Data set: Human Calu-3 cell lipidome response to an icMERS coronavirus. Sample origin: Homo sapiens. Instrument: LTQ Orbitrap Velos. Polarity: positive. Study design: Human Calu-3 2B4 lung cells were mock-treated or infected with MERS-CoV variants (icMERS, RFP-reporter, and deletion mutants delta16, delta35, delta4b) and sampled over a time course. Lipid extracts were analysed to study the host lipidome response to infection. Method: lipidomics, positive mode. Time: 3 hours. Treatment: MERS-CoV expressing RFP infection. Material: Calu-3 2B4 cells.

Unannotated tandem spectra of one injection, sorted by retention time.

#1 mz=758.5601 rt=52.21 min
#	m/e	I
1	183.971	100
2	185.008	18
3	186.037	8
4	281.021	7
5	429.190	8
6	503.092	12
7	575.689	5
8	604.692	14
9	698.713	8
10	699.645	32
11	741.601	4

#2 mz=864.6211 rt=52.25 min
#	m/e	I
1	118.964	5
2	120.909	4
3	184.073	15
4	227.835	5
5	256.262	10
6	266.285	7
7	283.019	5
8	284.294	20
9	302.304	6
10	393.333	5
11	410.449	5
12	502.526	6
13	522.524	100
14	540.529	8
15	679.565	8

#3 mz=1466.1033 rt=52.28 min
#	m/e	I
1	732.693	73
2	733.682	100
3	734.671	43
4	746.695	10
5	747.691	15
6	748.689	6
7	916.824	6
8	1407.143	5

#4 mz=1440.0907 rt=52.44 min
#	m/e	I
1	705.853	10
2	706.713	81
3	707.675	81
4	708.662	14
5	720.685	12
6	721.666	12
7	732.671	80
8	733.661	100
9	734.650	27
10	746.676	11
11	747.666	18
12	889.620	4
13	890.722	6
14	915.673	10
15	916.730	20
16	917.707	14
17	1380.133	9

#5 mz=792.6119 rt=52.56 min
#	m/e	I
1	183.936	12
2	607.692	6
3	609.498	5
4	651.578	5
5	694.490	5
6	733.512	37
7	734.563	100

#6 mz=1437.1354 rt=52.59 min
#	m/e	I
1	705.584	64
2	732.583	100
3	746.608	9
4	915.619	98

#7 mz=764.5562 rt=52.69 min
#	m/e	I
1	184.002	100
2	524.395	10
3	623.604	17
4	706.660	5

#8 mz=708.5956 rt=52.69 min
#	m/e	I
1	184.073	100
2	185.077	31
3	186.078	21

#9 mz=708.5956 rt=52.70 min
#	m/e	I
1	183.976	100
2	184.964	34
3	185.969	21

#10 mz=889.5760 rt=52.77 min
#	m/e	I
1	184.073	6
2	283.019	100
3	284.022	32
4	285.023	20
5	605.549	5
6	606.551	8
7	607.556	24

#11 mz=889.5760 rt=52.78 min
#	m/e	I
1	265.062	5
2	282.946	100
3	283.981	29
4	285.074	21
5	605.624	14
6	606.730	14
7	607.681	32
8	627.669	12
9	628.570	16
10	629.660	92
11	647.570	7
12	706.630	6
13	871.834	9

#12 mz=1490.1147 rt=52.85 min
#	m/e	I
1	732.622	94
2	746.636	14
3	758.636	100
4	772.635	14
5	915.704	5
6	941.680	7
7	1431.113	5

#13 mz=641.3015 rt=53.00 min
#	m/e	I
1	267.304	52
2	340.065	22
3	622.407	5
4	624.242	100

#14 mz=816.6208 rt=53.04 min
#	m/e	I
1	183.995	34
2	605.679	23
3	629.702	11
4	630.707	20
5	631.687	100
6	675.749	13
7	718.699	12
8	757.611	20
9	758.699	37
10	798.833	11
11	799.734	7

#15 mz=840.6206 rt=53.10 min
#	m/e	I
1	653.778	9
2	654.695	18
3	655.663	98
4	699.737	8
5	782.659	100

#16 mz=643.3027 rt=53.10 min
#	m/e	I
1	267.273	27
2	269.284	13
3	340.064	9
4	341.080	6
5	342.107	12
6	624.874	5
7	625.753	22
8	626.395	100

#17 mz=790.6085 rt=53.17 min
#	m/e	I
1	183.985	47
2	524.438	6
3	591.577	16
4	605.600	44
5	649.550	31
6	692.522	11
7	730.564	9
8	731.601	9
9	732.588	100

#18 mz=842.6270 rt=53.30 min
#	m/e	I
1	655.639	10
2	656.593	16
3	657.595	100
4	782.565	5
5	783.556	21
6	784.620	16
7	824.706	5

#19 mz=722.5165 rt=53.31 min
#	m/e	I
1	184.039	4
2	359.341	29
3	364.319	100
4	704.580	14

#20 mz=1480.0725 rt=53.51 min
#	m/e	I
1	720.519	55
2	721.563	82
3	722.670	47
4	732.658	5
5	733.771	6
6	734.794	13
7	735.673	15
8	736.746	6
9	747.573	9
10	758.643	65
11	759.636	100
12	760.641	52
13	772.677	6
14	773.709	14
15	774.633	7
16	904.385	8
17	905.628	6
18	942.809	8
19	1420.993	12

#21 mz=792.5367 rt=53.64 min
#	m/e	I
1	183.965	28
2	605.606	4
3	606.630	8
4	607.590	35
5	649.558	7
6	650.583	29
7	651.565	100

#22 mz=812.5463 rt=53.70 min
#	m/e	I
1	184.001	18
2	185.002	8
3	185.979	5
4	207.926	9
5	605.675	8
6	627.625	100
7	671.589	18
8	714.637	5
9	725.590	8
10	769.586	23

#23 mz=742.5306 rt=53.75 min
#	m/e	I
1	184.017	7
2	599.634	8
3	600.679	14
4	601.600	100
5	683.570	28

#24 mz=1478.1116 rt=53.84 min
#	m/e	I
1	720.639	91
2	721.632	72
3	734.670	12
4	735.677	10
5	758.674	100
6	759.665	93
7	772.671	13
8	773.657	15
9	903.706	4
10	904.743	5
11	941.712	6
12	942.759	5
13	1419.978	10

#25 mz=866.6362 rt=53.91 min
#	m/e	I
1	655.708	16
2	680.802	6
3	681.731	55
4	683.574	14
5	781.663	15
6	807.016	14
7	807.681	20
8	808.628	100
9	848.795	7

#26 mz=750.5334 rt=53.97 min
#	m/e	I
1	359.271	13
2	360.289	26
3	361.311	17
4	389.382	6
5	390.326	71
6	391.309	100
7	392.319	59
8	609.591	19
9	732.643	34

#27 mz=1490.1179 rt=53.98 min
#	m/e	I
1	706.509	6
2	732.631	92
3	733.652	74
4	746.646	13
5	747.766	12
6	758.637	100
7	759.679	78
8	772.703	16
9	773.691	14
10	784.785	6
11	785.697	6
12	916.800	5
13	942.707	7
14	1432.252	12

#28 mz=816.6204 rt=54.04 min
#	m/e	I
1	184.039	4
2	605.674	26
3	630.786	6
4	631.685	100
5	675.704	7
6	718.587	9
7	757.634	10
8	758.731	11

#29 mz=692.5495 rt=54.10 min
#	m/e	I
1	184.003	100
2	185.004	27
3	186.004	11

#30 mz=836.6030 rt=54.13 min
#	m/e	I
1	183.958	58
2	184.953	15
3	185.994	6
4	651.580	100
5	749.565	6
6	754.654	5

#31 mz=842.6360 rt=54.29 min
#	m/e	I
1	183.986	8
2	655.692	14
3	656.682	16
4	657.679	100
5	783.574	37
6	784.714	19

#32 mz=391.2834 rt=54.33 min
#	m/e	I
1	113.098	27
2	148.934	100
3	167.019	17
4	261.173	18
5	279.132	100
6	373.364	16

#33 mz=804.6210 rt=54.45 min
#	m/e	I
1	605.609	100
2	649.599	5
3	745.590	16
4	746.656	21

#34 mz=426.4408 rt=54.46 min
#	m/e	I
1	107.946	7
2	108.892	9
3	129.084	7
4	153.090	7
5	194.071	8
6	238.157	8
7	271.239	15
8	291.303	11
9	309.309	10
10	313.270	8
11	325.321	10
12	342.368	11
13	366.395	12
14	368.357	10
15	369.350	10
16	380.408	10
17	382.318	9
18	385.381	7
19	390.319	8
20	396.883	7
21	409.404	100
22	417.958	7

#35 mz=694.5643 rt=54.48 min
#	m/e	I
1	184.073	100
2	185.077	27
3	186.077	12

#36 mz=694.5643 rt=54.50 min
#	m/e	I
1	184.004	100
2	184.984	29
3	185.970	14

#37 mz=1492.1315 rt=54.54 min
#	m/e	I
1	746.698	100
2	747.686	66
3	760.716	15
4	761.768	9
5	929.705	6
6	930.727	5

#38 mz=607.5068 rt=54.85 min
#	m/e	I
1	265.249	6
2	266.283	6
3	267.319	5
4	277.339	5
5	279.291	100
6	309.246	7
7	551.498	11
8	589.641	14

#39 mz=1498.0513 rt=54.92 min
#	m/e	I
1	655.589	9
2	690.664	6
3	704.653	9
4	706.780	8
5	714.707	19
6	716.656	19
7	732.619	73
8	746.577	14
9	749.769	12
10	766.624	100
11	780.759	21
12	781.757	6
13	782.652	44
14	792.569	52
15	796.841	5
16	808.490	25
17	915.792	16
18	976.053	5
19	989.819	7
20	991.796	7
21	1124.745	7
22	1439.127	8

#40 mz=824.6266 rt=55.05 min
#	m/e	I
1	184.064	23
2	185.090	6
3	262.072	11
4	366.340	4
5	464.436	8
6	625.608	27
7	639.733	100
8	641.566	9
9	700.775	4
10	723.545	4
11	726.706	4
12	742.701	14
13	765.583	25
14	766.644	62
15	806.787	8

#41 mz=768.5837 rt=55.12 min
#	m/e	I
1	183.971	100
2	184.972	21
3	185.986	6
4	527.330	6
5	585.514	6
6	627.569	16
7	709.521	37

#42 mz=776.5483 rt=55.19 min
#	m/e	I
1	385.302	16
2	386.280	28
3	387.273	18
4	390.315	72
5	391.288	100
6	392.270	49
7	591.569	6
8	757.610	6
9	758.590	26

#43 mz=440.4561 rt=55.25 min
#	m/e	I
1	109.115	6
2	125.114	6
3	139.022	4
4	191.187	6
5	198.003	7
6	222.101	7
7	223.122	4
8	241.149	6
9	286.277	5
10	328.360	10
11	366.326	4
12	369.116	4
13	381.289	7
14	383.237	11
15	384.299	43
16	385.345	7
17	398.199	8
18	399.156	6
19	404.816	16
20	422.423	100
21	423.463	96

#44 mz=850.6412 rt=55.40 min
#	m/e	I
1	184.073	100
2	185.077	20
3	186.077	8
4	300.012	4
5	651.530	6

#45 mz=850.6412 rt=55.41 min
#	m/e	I
1	184.149	10
2	478.545	6
3	534.404	4
4	551.577	7
5	577.760	4
6	651.656	100
7	665.783	5
8	749.673	6
9	768.760	10
10	791.687	7
11	792.706	4
12	821.630	5

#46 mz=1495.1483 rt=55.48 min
#	m/e	I
1	734.679	91
2	735.660	49
3	748.703	14
4	749.693	7
5	760.682	100
6	761.674	54
7	774.707	15
8	775.701	10
9	917.655	6
10	943.745	7
11	1435.166	4
12	1436.160	6

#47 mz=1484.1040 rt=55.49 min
#	m/e	I
1	331.002	7
2	692.805	9
3	716.642	39
4	718.676	100
5	719.821	8
6	720.854	25
7	721.679	6
8	737.753	9
9	742.716	90
10	746.693	7
11	748.695	7
12	756.725	8
13	763.706	6
14	766.762	67
15	768.753	98
16	780.766	23
17	782.894	9
18	827.618	7
19	853.859	8
20	901.771	8
21	925.821	14
22	1425.556	9

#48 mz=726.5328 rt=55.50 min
#	m/e	I
1	361.330	16
2	362.325	29
3	363.367	18
4	364.331	77
5	365.311	100
6	366.304	42
7	707.622	15
8	708.637	30

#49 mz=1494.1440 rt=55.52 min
#	m/e	I
1	734.584	97
2	748.605	13
3	760.599	100
4	774.621	15
5	917.643	6
6	943.604	6
7	1435.027	6

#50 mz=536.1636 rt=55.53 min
#	m/e	I
1	147.065	18
2	149.045	50
3	167.055	5
4	221.084	14
5	223.063	10
6	225.043	5
7	281.051	100
8	299.061	64
9	326.965	17
10	341.017	15
11	344.976	19
12	359.028	9
13	415.036	33

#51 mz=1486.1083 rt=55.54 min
#	m/e	I
1	692.634	5
2	704.982	4
3	717.702	6
4	718.704	83
5	719.689	11
6	732.825	27
7	742.827	21
8	744.829	29
9	759.913	5
10	767.738	7
11	768.796	100
12	782.780	13
13	794.671	7
14	829.819	4
15	901.776	13
16	951.814	9
17	1427.248	14

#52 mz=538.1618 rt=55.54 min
#	m/e	I
1	147.065	25
2	149.045	76
3	150.044	12
4	151.041	22
5	167.055	10
6	221.084	18
7	223.067	13
8	281.051	86
9	282.051	38
10	283.048	100
11	299.061	56
12	300.062	27
13	301.059	68
14	328.963	21
15	341.017	9
16	343.015	20
17	345.977	8
18	346.973	23
19	361.026	15
20	415.036	10
21	416.038	10
22	417.034	70

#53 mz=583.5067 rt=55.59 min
#	m/e	I
1	135.052	4
2	171.139	5
3	203.147	10
4	261.290	7
5	267.242	5
6	269.276	22
7	277.304	10
8	279.289	100
9	285.247	16
10	287.328	7
11	491.529	18
12	509.610	7
13	547.735	5
14	565.600	34

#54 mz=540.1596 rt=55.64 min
#	m/e	I
1	147.066	16
2	149.045	53
3	150.043	12
4	151.041	31
5	281.050	29
6	282.051	31
7	283.048	100
8	284.048	37
9	285.045	44
10	299.061	18
11	300.062	16
12	301.059	66
13	302.060	22
14	303.056	26
15	328.963	12
16	343.015	13
17	345.012	11
18	346.973	14
19	348.972	11
20	417.035	23
21	418.035	21
22	419.032	71

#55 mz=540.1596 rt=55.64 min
#	m/e	I
1	283.039	8
2	285.068	4
3	507.155	34
4	522.506	11
5	523.186	100

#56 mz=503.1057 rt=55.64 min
#	m/e	I
1	147.065	36
2	149.045	100
3	167.055	12
4	221.084	25
5	239.095	6
6	281.051	82
7	299.061	55
8	326.966	31
9	341.017	15
10	344.976	38
11	359.028	10
12	415.036	14

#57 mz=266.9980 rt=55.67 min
#	m/e	I
1	224.979	100

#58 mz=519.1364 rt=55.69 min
#	m/e	I
1	123.006	4
2	147.065	21
3	149.045	52
4	167.055	9
5	221.084	18
6	223.063	5
7	225.044	6
8	239.095	5
9	281.051	100
10	299.061	68
11	326.965	17
12	341.018	11
13	344.976	27
14	359.027	8
15	415.037	21
16	473.076	4

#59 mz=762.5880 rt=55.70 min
#	m/e	I
1	125.000	7
2	184.073	100
3	185.077	42
4	186.077	45
5	187.081	9

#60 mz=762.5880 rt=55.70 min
#	m/e	I
1	183.985	100
2	185.004	53
3	186.000	56
4	186.987	13
5	705.541	8

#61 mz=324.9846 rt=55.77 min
#	m/e	I
1	266.991	1
2	271.334	1
3	309.959	1
4	324.986	100

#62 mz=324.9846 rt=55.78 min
#	m/e	I
1	109.099	6
2	123.012	5
3	125.052	6
4	133.162	4
5	135.089	5
6	213.197	5
7	237.243	12
8	247.118	8
9	253.281	7
10	265.033	7
11	266.225	13
12	267.133	24
13	269.303	5
14	270.197	4
15	271.304	7
16	279.220	15
17	283.220	12
18	287.186	8
19	289.284	12
20	290.293	4
21	307.236	100
22	308.268	10

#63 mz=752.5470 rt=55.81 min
#	m/e	I
1	361.339	8
2	362.320	11
3	363.421	9
4	364.345	76
5	365.315	100
6	366.297	55
7	387.330	22
8	388.365	46
9	389.371	34
10	390.341	34
11	391.328	56
12	392.345	33
13	611.616	4
14	734.645	51
